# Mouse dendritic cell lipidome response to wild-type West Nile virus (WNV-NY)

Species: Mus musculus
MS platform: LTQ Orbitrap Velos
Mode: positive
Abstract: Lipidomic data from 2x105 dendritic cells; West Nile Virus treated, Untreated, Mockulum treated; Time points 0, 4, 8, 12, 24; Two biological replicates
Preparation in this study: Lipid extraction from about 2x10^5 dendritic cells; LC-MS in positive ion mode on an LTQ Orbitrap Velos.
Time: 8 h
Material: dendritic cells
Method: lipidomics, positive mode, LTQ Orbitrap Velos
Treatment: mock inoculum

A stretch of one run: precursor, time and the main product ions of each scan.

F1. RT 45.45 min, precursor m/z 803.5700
M/Z	Relative
220.195	999
219.160	912
786.480	423
221.130	192
730.566	154
413.360	153
784.879	117
785.587	82
729.715	67
776.466	60
744.918	60
759.598	58
745.616	56
767.753	53
204.205	49
795.255	41

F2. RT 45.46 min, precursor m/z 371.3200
M/Z	Relative
259.124	999
355.066	597
328.996	398
128.983	346
241.140	276
147.023	267
353.123	120
195.068	84
111.088	69
311.115	49
259.766	44
295.037	41

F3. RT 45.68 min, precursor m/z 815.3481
M/Z	Relative
195.038	999
116.969	283
184.075	244
219.177	47

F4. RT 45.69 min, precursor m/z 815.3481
M/Z	Relative
194.958	999
559.607	83
797.578	51
573.593	40
184.066	40

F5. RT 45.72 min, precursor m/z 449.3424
M/Z	Relative
431.341	999
413.366	203
432.399	146
403.457	85
239.206	74
395.428	69
393.147	69
337.164	50
407.322	49
365.186	46
433.316	45
179.118	44
297.135	44
309.248	41

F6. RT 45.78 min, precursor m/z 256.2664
M/Z	Relative
238.222	999
228.118	396
220.191	219
239.272	187
229.274	179
221.210	174
200.198	168
192.173	165
196.217	158
142.125	157
100.116	108
197.150	98
181.163	96
195.065	83
95.080	82
172.974	52
88.093	52
212.022	52

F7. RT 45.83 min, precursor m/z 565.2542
M/Z	Relative
509.184	999
335.158	161
271.166	109
453.156	80
279.053	60
241.105	40

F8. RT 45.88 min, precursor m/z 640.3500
M/Z	Relative
623.480	999
584.330	458
583.333	184
622.671	176
434.290	128
433.305	56
595.563	50
312.382	49
605.281	40

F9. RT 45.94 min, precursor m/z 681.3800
M/Z	Relative
622.461	999
621.576	271
663.800	95
664.468	76
623.675	59
628.298	49
646.057	48
663.131	47
538.453	42

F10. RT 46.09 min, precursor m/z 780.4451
M/Z	Relative
184.075	999
142.124	284
160.135	153
146.984	97
654.684	75
697.041	71
256.221	71
604.117	70
133.032	66
188.831	66
509.465	65
610.567	62
115.053	60
733.803	60
104.874	59
332.903	57
92.978	57
246.296	56

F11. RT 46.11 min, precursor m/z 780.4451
M/Z	Relative
762.548	999
509.540	471
523.497	437
521.543	402
535.581	288
507.551	252
721.705	240
184.056	233
537.507	114
497.932	110
639.665	97
763.652	93
549.622	84
720.478	73
481.449	72
695.828	68
563.449	62
393.870	62

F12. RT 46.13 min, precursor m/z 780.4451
M/Z	Relative
762.336	999
509.477	830
535.578	587
537.583	539
523.524	464
507.486	377
721.584	360
763.387	338
521.494	300
639.852	235
392.329	147
184.043	131
597.503	126
745.398	123
495.546	113
724.801	109
715.051	105
674.771	92

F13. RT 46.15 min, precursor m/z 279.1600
M/Z	Relative
223.033	999
167.089	799
205.003	709
215.151	449
261.241	433
149.008	399
262.164	100
235.200	73
111.076	56
249.307	51
243.182	44
225.146	43
183.143	40
236.225	40

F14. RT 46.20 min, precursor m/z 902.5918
M/Z	Relative
603.561	999
885.873	201
884.385	111
867.908	63
605.606	61
684.607	40

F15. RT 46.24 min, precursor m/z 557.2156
M/Z	Relative
540.311	999
539.398	176
183.195	135
340.074	117
501.398	75
522.565	41

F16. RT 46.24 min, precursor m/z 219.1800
M/Z	Relative
219.176	999
141.002	482
105.046	69
95.050	64
203.145	23

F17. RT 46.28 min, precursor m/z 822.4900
M/Z	Relative
551.576	999
549.583	882
523.515	408
577.590	260
550.546	208
563.632	184
537.543	184
604.410	147
586.367	117
535.573	100
521.614	90
548.903	90
565.631	78
766.483	77
805.875	75
386.193	71
805.020	59
576.880	49

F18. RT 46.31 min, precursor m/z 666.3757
M/Z	Relative
621.316	999
509.190	377
565.254	158
335.180	98
279.117	86
453.127	67
271.208	64
433.158	48

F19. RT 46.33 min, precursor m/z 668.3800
M/Z	Relative
623.324	999
567.260	162
511.196	155
622.320	124
510.194	97
566.257	55

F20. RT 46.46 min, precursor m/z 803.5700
M/Z	Relative
219.125	999
220.161	798
786.609	370
785.662	179
730.406	146
221.191	144
729.356	53
697.444	44
617.456	43
743.400	41
546.550	41

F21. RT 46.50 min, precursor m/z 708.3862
M/Z	Relative
621.340	999
663.521	925
667.307	229

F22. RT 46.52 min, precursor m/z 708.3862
M/Z	Relative
621.376	999
663.522	786
667.365	280
607.507	72
664.393	59

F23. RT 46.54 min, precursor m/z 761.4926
M/Z	Relative
219.154	999
744.592	235
184.098	170
688.509	114
632.310	93
716.578	90
743.677	86
203.160	72
687.714	46

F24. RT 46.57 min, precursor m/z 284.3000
M/Z	Relative
267.254	999
249.243	424
266.258	387
248.224	91
256.270	76
228.119	71
214.231	56
247.157	54
239.208	46
200.234	43
227.097	43

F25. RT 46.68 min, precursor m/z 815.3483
M/Z	Relative
195.038	999
116.969	339
184.075	252

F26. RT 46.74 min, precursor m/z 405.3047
M/Z	Relative
387.462	999
247.106	587
261.151	426
275.192	411
289.149	326
293.224	263
265.178	245
141.127	199
377.421	195
369.386	190
149.051	159
279.111	158
303.325	124
307.316	110
291.285	84
177.198	81
153.134	77
359.419	63

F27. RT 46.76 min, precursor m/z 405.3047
M/Z	Relative
247.153	999
261.084	982
289.097	720
275.218	711
127.118	662
141.150	430
293.247	401
149.033	377
307.276	329
265.190	236
349.324	187
347.273	180
369.343	180
152.935	149
363.235	149
345.234	121
279.294	120
283.272	117

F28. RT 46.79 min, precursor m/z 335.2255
M/Z	Relative
279.089	999
223.023	541
243.146	539
271.144	433
204.995	392
317.192	348
148.964	235
215.187	122
213.182	96
281.203	70
277.148	70
195.167	68
253.219	64
335.227	60
289.183	57
305.324	52
233.199	42
221.241	42

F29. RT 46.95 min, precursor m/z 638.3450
M/Z	Relative
582.252	999
526.189	243
581.251	149
393.090	67
509.183	56
510.158	52
394.091	50
94.912	45
371.260	41
537.155	41
619.139	40

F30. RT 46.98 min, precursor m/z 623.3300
M/Z	Relative
623.324	999
434.162	252
433.159	143
435.164	98
147.118	35
378.098	30
245.000	28
377.096	25
148.122	20
296.116	17
295.112	14
189.166	12

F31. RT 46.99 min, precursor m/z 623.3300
M/Z	Relative
434.165	999
433.199	645
567.317	465
417.181	465
566.330	343
435.191	239
510.248	220
511.247	193
378.132	139
377.134	128
361.085	95
454.230	80
351.165	72
352.221	65
279.068	62
509.206	60
321.105	59
295.130	58

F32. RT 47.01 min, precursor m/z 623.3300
M/Z	Relative
434.198	999
433.212	643
417.224	450
567.314	419
566.324	319
435.179	269
510.269	235
511.263	184
377.144	113
378.146	101
454.181	94
352.216	78
361.115	78
509.290	77
321.055	67
351.295	59
336.208	57
279.227	56

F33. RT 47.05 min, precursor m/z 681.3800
M/Z	Relative
622.393	999
621.484	321
646.217	103
628.302	49
672.627	43
625.583	41

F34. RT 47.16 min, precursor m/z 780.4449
M/Z	Relative
509.611	999
762.398	869
763.431	587
721.562	507
523.547	326
507.580	323
639.655	294
535.448	291
521.561	276
537.574	260
563.605	187
160.169	169
597.775	150
549.612	139
481.659	136
416.956	122
694.944	112
771.522	105

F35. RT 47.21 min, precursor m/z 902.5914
M/Z	Relative
603.579	999
885.862	493
604.725	128
601.676	81
602.692	73
858.360	65
605.637	52
884.733	47
617.225	42
485.434	42
509.506	41

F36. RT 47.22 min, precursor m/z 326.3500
M/Z	Relative
308.272	999
250.981	980
256.213	438
290.337	290
267.272	268
174.911	185
272.281	178
309.246	178
271.272	149
266.170	139
294.328	137
254.298	81
214.262	80
111.137	79
210.251	72
284.311	69
259.218	68
83.099	68

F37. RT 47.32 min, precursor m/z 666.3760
M/Z	Relative
621.317	999
509.191	380
565.254	166
335.180	114
279.117	93
271.209	66
453.128	61
433.158	51

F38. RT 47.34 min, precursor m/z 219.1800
M/Z	Relative
219.177	999
141.002	162
203.145	33
105.046	29
95.050	24

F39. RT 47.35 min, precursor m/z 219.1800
M/Z	Relative
141.074	999
201.161	504
203.256	430
135.084	196
121.108	189
163.146	185
177.023	116
137.070	108
133.072	75
190.203	71
191.132	65
159.066	63
161.120	57
202.212	41

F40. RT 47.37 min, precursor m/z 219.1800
M/Z	Relative
140.917	999
163.157	277
203.200	187
177.215	117
191.193	116
144.938	110
109.115	82
201.177	81
135.115	75
159.102	75

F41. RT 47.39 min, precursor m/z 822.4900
M/Z	Relative
551.556	999
549.514	865
523.531	414
577.542	248
604.445	241
550.479	199
563.594	183
586.365	174
805.729	99
537.607	94
565.619	74
766.538	73
521.550	71
386.160	65
535.567	62
368.205	59
803.930	54
804.741	53

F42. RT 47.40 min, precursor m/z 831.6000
M/Z	Relative
219.176	999
220.180	675
369.185	214
184.075	119
221.183	94
769.320	47
510.179	46
129.113	43
735.707	43
340.019	42
117.071	41
94.985	41
176.088	40

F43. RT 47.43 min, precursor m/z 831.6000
M/Z	Relative
219.134	999
220.149	752
786.663	173
775.553	162
813.716	154
772.777	136
369.281	105
355.075	104
771.592	101
773.519	92
785.477	89
389.327	78
575.581	76
625.301	75
574.597	73
433.233	71
639.377	71
560.639	64

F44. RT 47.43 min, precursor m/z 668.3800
M/Z	Relative
623.324	999
567.260	174
511.196	160
622.320	123
510.194	98
566.256	58
336.184	44

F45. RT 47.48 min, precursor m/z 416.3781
M/Z	Relative
361.100	999
304.267	514
147.119	397
165.033	347
111.044	303
314.094	289
103.911	273
361.183	254
318.043	251
196.239	248

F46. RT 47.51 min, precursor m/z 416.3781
M/Z	Relative
371.333	999
361.148	681
279.084	143
305.087	125
398.427	96
304.281	63
399.309	58
211.025	58
165.064	42
147.114	41

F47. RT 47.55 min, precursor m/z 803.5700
M/Z	Relative
219.176	999
220.180	771
221.183	239
566.948	51
153.864	49
594.624	44
673.393	43
570.976	43
433.914	42

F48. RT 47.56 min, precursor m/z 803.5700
M/Z	Relative
219.133	999
220.146	943
786.512	557
221.112	230
785.502	168
730.496	161
203.180	72
729.588	41

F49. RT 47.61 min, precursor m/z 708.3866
M/Z	Relative
621.395	999
663.525	873
667.356	215

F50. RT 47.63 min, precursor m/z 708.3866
M/Z	Relative
621.319	999
663.513	819
667.346	215
607.364	57

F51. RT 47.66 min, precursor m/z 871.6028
M/Z	Relative
600.686	999
642.086	609
854.840	384
853.883	341
587.620	334
813.840	325
786.659	309
852.549	309
687.029	215
726.852	210
653.455	195
705.770	189
522.861	188
786.056	183
618.537	177
560.455	167
425.293	163
611.611	151

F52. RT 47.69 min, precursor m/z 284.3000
M/Z	Relative
267.235	999
249.211	505
266.238	502
248.254	244
158.073	71
228.234	70
247.294	68
267.837	65
249.888	50
214.200	49
213.200	40

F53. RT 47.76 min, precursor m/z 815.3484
M/Z	Relative
195.038	999
184.075	308
116.969	265
219.176	192

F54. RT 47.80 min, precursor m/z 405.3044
M/Z	Relative
387.423	999
247.135	842
289.209	729
261.126	599
99.110	570
141.177	476
127.133	448
275.196	440
85.080	391
149.046	378
113.074	276
265.121	266
279.178	219
293.267	203
331.349	172
71.092	142
307.253	138
355.434	136

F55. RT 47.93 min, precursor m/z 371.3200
M/Z	Relative
195.038	999
116.969	130
329.011	118
311.000	97
268.953	73
353.048	42

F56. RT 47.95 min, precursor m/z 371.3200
M/Z	Relative
259.152	999
355.092	528
329.008	397
129.012	270
241.135	261
147.026	233
353.117	111
195.023	65
111.043	40

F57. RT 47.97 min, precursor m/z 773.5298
M/Z	Relative
219.123	999
756.520	443
632.781	216
717.556	200
184.000	184
688.091	166
755.173	151
764.476	144
517.624	110
370.230	95
602.707	95
715.388	88
545.702	81
369.230	81
653.272	80
703.325	78
203.189	77
434.483	69

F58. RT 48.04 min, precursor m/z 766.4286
M/Z	Relative
625.573	999
748.454	610
495.437	188
749.467	130
523.522	65
626.490	48
493.757	46
548.527	44

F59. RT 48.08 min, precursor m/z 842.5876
M/Z	Relative
585.565	999
571.716	758
824.848	656
586.605	589
572.667	538
560.874	351
657.644	333
573.546	295
784.539	282
825.700	281
806.445	279
523.528	264
588.625	259
636.070	252
565.319	249
600.680	225
518.935	219
779.498	218

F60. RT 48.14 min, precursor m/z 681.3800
M/Z	Relative
622.366	999
397.331	393
621.620	162
663.164	123
664.466	73
493.554	70
511.500	69
626.881	60
646.414	58
672.947	54
625.374	53
492.511	48
616.380	47
441.130	45
377.843	45
566.458	43

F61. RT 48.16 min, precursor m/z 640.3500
M/Z	Relative
623.407	999
584.382	276
434.151	118
433.191	114
622.660	101
583.428	77
388.276	49

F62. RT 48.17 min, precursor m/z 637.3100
M/Z	Relative
581.249	999
637.312	390
525.185	185
393.091	60

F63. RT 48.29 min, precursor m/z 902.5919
M/Z	Relative
603.715	999
885.920	181
902.598	101
605.693	80
622.690	55
604.739	54
601.737	49

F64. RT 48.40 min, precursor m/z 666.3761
M/Z	Relative
621.316	999
509.190	387
565.254	155
335.181	104
279.117	91
271.208	65
453.127	64
433.159	46

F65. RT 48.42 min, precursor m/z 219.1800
M/Z	Relative
219.177	999
141.002	268
105.046	45
95.050	40
203.145	34

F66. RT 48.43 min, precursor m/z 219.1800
M/Z	Relative
141.033	999
201.247	162
109.126	124
145.162	73
178.023	65
177.023	57

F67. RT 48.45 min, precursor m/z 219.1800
M/Z	Relative
141.053	999
163.153	671
201.188	505
203.210	488
177.121	255
191.125	235
149.128	234
121.149	200
178.084	100
135.119	63
147.149	46

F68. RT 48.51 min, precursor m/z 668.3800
M/Z	Relative
623.324	999
511.196	238
510.194	165
567.260	129
622.320	118
566.258	51
280.121	45
336.184	44

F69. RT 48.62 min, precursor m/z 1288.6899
M/Z	Relative
683.382	999
684.380	943
668.385	355
667.334	278
685.381	163
1288.690	148
669.257	72
415.034	56
651.305	51
319.143	42
936.550	42

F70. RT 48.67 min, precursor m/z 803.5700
M/Z	Relative
219.131	999
220.125	827
786.170	252
786.797	246
221.172	208
730.393	160
203.129	74
204.174	51
546.679	48

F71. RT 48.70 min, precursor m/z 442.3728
M/Z	Relative
387.118	999
442.371	105
311.086	64

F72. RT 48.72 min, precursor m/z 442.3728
M/Z	Relative
424.374	999
425.438	754
387.237	744
397.347	234
369.311	155
313.157	130
382.397	117
357.343	111
383.229	83
310.333	73
379.306	63
315.212	62
298.112	59
325.403	56
407.371	55
191.073	52
384.170	51
368.264	48

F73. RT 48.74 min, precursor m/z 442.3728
M/Z	Relative
424.341	999
425.363	493
387.253	377
379.284	119
313.133	113
369.251	110
382.353	95
368.308	71
257.119	69
397.448	68
357.204	62
370.353	58
358.356	44
385.358	41

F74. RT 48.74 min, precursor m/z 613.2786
M/Z	Relative
501.251	999
500.248	580
557.313	318
340.008	184
356.074	131
95.086	120
358.071	114
357.072	109
556.314	80
444.180	69
499.246	67
445.189	58
239.238	55
311.297	55
109.103	55
